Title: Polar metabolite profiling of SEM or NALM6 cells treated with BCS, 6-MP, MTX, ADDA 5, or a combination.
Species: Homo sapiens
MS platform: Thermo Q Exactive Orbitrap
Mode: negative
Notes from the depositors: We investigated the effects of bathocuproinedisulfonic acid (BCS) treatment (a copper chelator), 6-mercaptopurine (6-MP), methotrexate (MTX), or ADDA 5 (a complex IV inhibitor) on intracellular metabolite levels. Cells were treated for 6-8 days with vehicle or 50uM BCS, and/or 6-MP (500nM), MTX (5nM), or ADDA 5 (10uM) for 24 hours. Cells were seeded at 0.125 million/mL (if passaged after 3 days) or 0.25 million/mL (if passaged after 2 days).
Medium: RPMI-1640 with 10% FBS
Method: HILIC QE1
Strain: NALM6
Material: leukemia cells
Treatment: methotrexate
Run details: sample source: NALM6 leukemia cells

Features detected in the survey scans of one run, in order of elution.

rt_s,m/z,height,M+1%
295,137.105,4.2e6,-
295,167.005,4.1e6,-
295,154.981,3.9e6,-
295,123.015,2.4e6,-
295,213.992,2.4e6,-
295,85.004,2.2e6,-
295,120.999,2.1e6,-
295,124.994,1.7e6,-
295,135.986,1.7e6,-
295,122.025,1.6e6,-
295,99.009,1.4e6,-
295,168.013,9.9e5,-
295,108.022,8.9e5,-
295,135.057,8.6e5,-
295,154.963,8.3e5,-
295,229.083,7.9e5,-
295,283.265,7.3e5,-
295,593.982,6.4e5,-
295,443.096,6.4e5,-
295,192.030,5.9e5,-
295,165.997,5.6e5,-
295,246.023,5.5e5,-
295,212.075,5.2e5,-
295,197.003,5.0e5,-
295,199.991,5.0e5,-
295,125.024,4.9e5,-
295,208.974,4.5e5,-
295,259.018,4.4e5,-
295,383.977,4.4e5,-
295,174.002,4.4e5,-
296,255.233,1.4e6,-
296,365.994,8.0e5,-
296,641.945,6.8e6,31
296,261.967,6.6e6,7
296,128.035,4.9e6,-
296,410.961,3.7e6,15
296,277.944,3.5e6,-
296,229.977,3.5e6,-
296,261.949,3.0e6,-
296,201.982,2.8e6,-
296,426.938,2.7e6,-
296,277.961,2.5e6,-
296,185.987,2.0e6,-
296,88.988,1.9e6,-
296,170.010,1.9e6,-
296,135.971,1.8e6,-
296,492.933,1.6e6,26
296,593.959,1.6e6,-
296,198.005,1.6e6,-
296,200.998,1.5e6,-
296,161.036,1.4e6,-
296,476.956,1.3e6,-
296,233.972,1.1e6,-
296,166.015,9.7e5,-
296,125.047,9.0e5,-
296,178.992,8.3e5,-
296,365.975,8.2e5,-
296,492.951,7.3e5,-
296,177.031,5.9e5,-
296,171.030,5.2e5,-
296,121.030,5.2e5,-
296,319.969,4.7e5,-
296,243.024,4.7e5,-
296,121.041,4.5e5,-
297,296.476,6.4e5,-
298,233.030,5.9e6,-
298,272.003,4.2e6,-
298,196.979,2.8e6,-
298,94.981,1.4e6,-
298,148.044,7.2e5,-
298,144.030,6.0e5,-
301,245.981,1.5e6,-
301,172.023,5.5e5,-
303,351.980,1.3e6,-
303,273.006,6.0e5,-
304,233.031,6.6e6,10
304,154.058,2.1e6,-
304,169.008,1.1e6,-
304,379.979,1.0e6,-
304,378.971,7.6e5,-
304,203.083,6.7e5,-
304,192.023,6.1e5,-
304,201.088,4.8e5,-
305,364.991,4.8e6,-
305,641.945,4.2e6,28
306,272.003,4.0e6,-
306,214.072,1.8e6,-
306,152.035,1.7e6,-
306,98.743,5.9e5,-
306,135.971,4.9e5,-
306,177.031,4.6e5,-
308,261.967,4.6e6,-
308,277.944,3.5e6,-
308,426.955,2.8e6,11
308,410.961,2.5e6,-
308,167.994,1.8e6,-
308,492.934,1.5e6,-
308,277.961,1.4e6,-
308,201.982,1.4e6,-
308,593.959,1.4e6,-
308,187.022,8.7e5,-
308,476.956,8.5e5,-
308,233.972,8.3e5,-
308,460.961,8.1e5,-
308,284.846,7.6e5,-
308,373.022,7.5e5,-
308,261.010,7.3e5,-
308,108.046,7.1e5,-
308,449.075,6.3e5,-
308,338.975,6.0e5,-
308,294.994,5.3e5,-
308,153.991,5.0e5,-
308,286.844,4.9e5,-
308,154.996,4.9e5,-
308,371.874,4.8e5,-
308,428.933,4.5e5,-
309,136.041,3.8e6,-
309,144.997,1.1e6,-
310,270.043,1.2e6,-
310,474.959,6.6e5,-
310,293.176,4.7e5,-
311,261.967,1.1e6,-
311,245.016,7.4e5,-
312,272.003,3.5e6,-
314,316.040,1.4e6,-
314,246.023,8.5e5,-
314,460.962,4.3e5,-
316,272.003,3.9e6,-
316,291.008,6.6e5,-
316,215.978,5.3e5,-
316,134.047,4.6e5,-
316,378.988,4.4e5,-
316,244.008,4.3e5,-
319,641.945,7.3e6,28
319,277.944,2.9e6,-
319,261.967,2.0e6,-
319,426.955,1.2e6,-
319,593.959,9.4e5,-
319,87.885,8.5e5,-
319,378.971,7.2e5,-
319,626.953,7.1e5,-
319,261.949,6.6e5,-
319,476.956,4.6e5,-
322,103.004,4.6e5,-
324,110.958,6.9e6,-
324,135.030,2.9e6,5
324,272.003,2.9e6,-
325,276.988,4.1e6,-
325,426.938,3.1e6,-
325,277.944,3.0e6,-
325,261.967,2.8e6,5
325,410.960,2.8e6,21
325,593.959,2.6e6,-
325,625.950,2.4e6,32
325,492.933,1.9e6,-
325,426.955,1.8e6,13
325,307.003,1.7e6,-
325,106.041,1.5e6,-
325,277.961,1.1e6,-
325,233.972,8.1e5,-
325,587.996,6.4e5,-
325,261.949,6.3e5,-
325,492.951,6.1e5,-
325,476.956,5.6e5,-
325,365.975,5.5e5,-
325,278.983,5.4e5,-
325,428.933,4.5e5,-
328,85.030,6.8e6,-
328,272.003,3.4e6,16
328,102.020,3.0e6,-
328,365.037,1.7e6,-
328,100.012,6.2e5,-
328,349.013,5.2e5,-
328,254.016,4.9e5,-
330,138.020,6.7e6,-
332,537.010,6.4e6,20
332,276.988,4.4e6,-
332,390.037,3.4e6,-
332,409.044,3.1e6,-
332,217.021,3.0e6,-
332,124.988,2.9e6,-
332,382.966,2.7e6,-
332,127.004,2.2e6,-
332,261.967,2.1e6,-
332,316.040,1.7e6,-
332,246.023,1.7e6,9
332,187.022,1.5e6,-
332,350.993,1.4e6,-
332,348.030,1.2e6,-
332,373.022,1.2e6,-
332,289.038,1.2e6,-
332,201.982,1.2e6,-
332,277.944,1.1e6,-
332,245.016,1.1e6,-
332,261.010,1.1e6,17
332,426.955,1.0e6,13
332,379.979,9.1e5,-
332,305.052,8.6e5,-
332,384.975,6.8e5,-
332,553.005,6.5e5,-
332,408.047,6.2e5,-
332,422.005,6.0e5,-
332,233.972,5.7e5,-
332,261.949,5.6e5,-
332,261.981,5.5e5,-
332,428.933,5.5e5,-
332,98.743,4.9e5,-
332,593.958,4.8e5,-
332,271.035,4.7e5,-
332,217.035,4.4e5,-
332,390.050,4.4e5,-
332,398.957,4.4e5,-
333,154.015,5.8e6,7
333,135.030,3.7e6,-
333,726.995,3.7e6,35
333,165.041,2.8e6,-
333,142.015,1.6e6,-
335,85.030,7.3e6,-
335,154.999,5.8e6,9
335,383.047,4.6e6,12
335,87.009,3.6e6,-
335,272.003,3.6e6,14
335,83.014,3.3e6,-
335,102.020,3.2e6,-
335,226.997,3.1e6,-
335,364.053,2.0e6,19
335,71.014,1.9e6,-
335,350.976,1.9e6,16
335,365.037,1.9e6,15
335,216.015,1.8e6,-
335,209.030,1.3e6,-
335,208.986,1.3e6,-
335,401.057,9.5e5,12
335,228.993,9.2e5,-
335,425.004,7.3e5,-
335,189.004,7.2e5,-
335,219.015,6.2e5,-
335,319.003,5.6e5,-
335,161.009,5.5e5,-
335,599.020,5.3e5,-
335,320.063,5.1e5,-
335,381.032,5.0e5,-
335,321.047,4.8e5,-
335,263.041,4.4e5,-
336,277.944,3.3e6,-
336,261.967,3.3e6,-
336,641.945,3.0e6,23
336,260.993,2.2e6,-
336,277.961,1.8e6,-
336,625.950,1.7e6,17
336,410.961,1.5e6,12
336,261.949,1.5e6,-
336,793.939,1.1e6,-
336,217.977,1.1e6,-
336,233.972,1.1e6,-
336,426.955,9.1e5,-
336,153.992,8.0e5,-
336,593.960,6.8e5,-
336,492.933,5.8e5,-
340,98.025,7.2e5,-
340,129.031,4.6e5,-
340,72.993,4.3e5,-
341,272.003,3.0e6,-
341,112.004,5.2e5,-
341,111.020,4.6e5,-
341,330.047,4.5e5,-
341,599.021,4.3e5,-
346,316.040,8.6e5,-
349,641.945,3.0e6,25
349,277.944,2.6e6,-
349,261.967,2.0e6,-
349,102.020,1.6e6,-
349,410.961,1.3e6,15
349,229.977,1.0e6,-
349,277.961,9.8e5,-
349,426.955,7.1e5,11
349,625.950,6.2e5,-
349,261.949,6.2e5,-
349,593.959,5.0e5,-
349,330.047,4.6e5,-
349,178.992,4.3e5,-
351,138.020,4.4e6,-
351,272.003,2.2e6,-
351,383.047,2.0e6,-
351,127.004,1.9e6,-
351,110.958,7.9e5,-
351,228.994,7.1e5,-
351,106.041,6.3e5,-
351,394.987,6.0e5,-
351,98.025,5.5e5,-
352,269.039,6.2e6,16
352,391.034,6.2e6,13
352,259.985,3.4e6,-
352,537.010,3.1e6,-
352,122.086,3.0e6,-
352,335.017,2.7e6,18
352,116.072,2.5e6,-
352,276.988,2.3e6,-
352,217.021,2.1e6,-
352,138.002,1.8e6,-
352,426.938,1.8e6,-
352,260.993,1.5e6,-
352,390.037,1.4e6,-
352,373.022,1.4e6,17
352,316.040,1.2e6,21
352,255.233,1.0e6,-
352,187.022,1.0e6,-
352,416.947,1.0e6,-
352,229.987,1.0e6,-
352,246.023,1.0e6,-
352,245.016,9.7e5,-
352,261.010,8.7e5,-
352,276.073,7.0e5,-
352,283.265,4.7e5,20
352,362.042,4.5e5,-
356,276.988,1.8e6,11
356,245.031,1.3e6,-
356,245.016,7.3e5,-
356,246.024,7.1e5,12
356,458.903,5.5e5,-
356,295.885,5.0e5,-
360,337.042,6.4e6,14
360,99.009,4.8e6,-
360,75.009,3.8e6,-
360,226.997,2.5e6,7
360,71.014,2.3e6,-
360,141.017,2.2e6,-
360,83.025,1.2e6,-
360,319.031,1.2e6,12
360,185.987,6.9e5,-
362,163.025,6.1e6,7
362,355.053,4.9e6,13
362,120.070,1.6e6,-
364,790.939,4.3e6,-
364,382.966,3.5e6,14
364,245.972,2.3e6,-
364,363.039,2.2e6,12
364,323.063,1.9e6,-
364,275.041,1.8e6,10
364,291.036,1.6e6,10
364,413.067,1.6e6,18
364,465.070,1.3e6,-
364,335.044,1.3e6,-
364,432.062,1.2e6,20
364,641.945,1.2e6,-
364,276.988,1.1e6,-
364,287.041,9.3e5,-
364,149.036,8.7e5,-
364,261.967,7.6e5,-
364,277.944,7.4e5,-
364,305.052,7.0e5,-
364,410.961,5.6e5,-
364,362.043,5.4e5,-
364,269.078,4.9e5,-
364,348.030,4.4e5,-
365,335.063,3.0e6,12
365,274.057,1.4e6,13
365,247.027,8.3e5,-
365,505.003,7.6e5,17
365,246.062,4.3e5,-
365,128.035,6.4e6,6
365,165.067,3.9e6,8
365,153.020,3.1e6,-
365,153.067,1.5e6,-
365,378.988,5.5e5,-
365,377.054,5.1e5,-
366,452.041,1.0e6,22
366,273.073,5.9e5,-
367,101.025,6.6e6,-
367,146.046,2.9e6,-
367,117.019,2.4e6,-
367,207.051,1.8e6,-
367,272.003,1.1e6,-
367,155.046,8.4e5,-
367,271.058,5.8e5,-
367,249.026,5.6e5,-
367,254.016,4.7e5,-
368,174.017,9.5e5,-
370,127.004,1.9e6,-
372,275.014,5.8e6,-
372,518.964,3.6e6,24
372,228.013,2.4e6,-
372,269.039,2.2e6,20
372,321.002,1.8e6,-
372,289.029,1.7e6,-
372,278.013,1.7e6,-
372,452.041,1.3e6,-
372,121.041,1.1e6,-
372,135.057,1.1e6,-
372,291.009,1.0e6,20
372,436.047,8.3e5,9
372,378.988,7.6e5,17
372,385.090,5.3e5,-
372,245.039,4.3e5,-
373,272.003,1.4e6,-
373,279.036,5.0e5,-
373,137.025,4.3e5,-
375,89.025,6.3e6,-
375,76.012,9.7e5,-
375,219.015,7.7e5,-
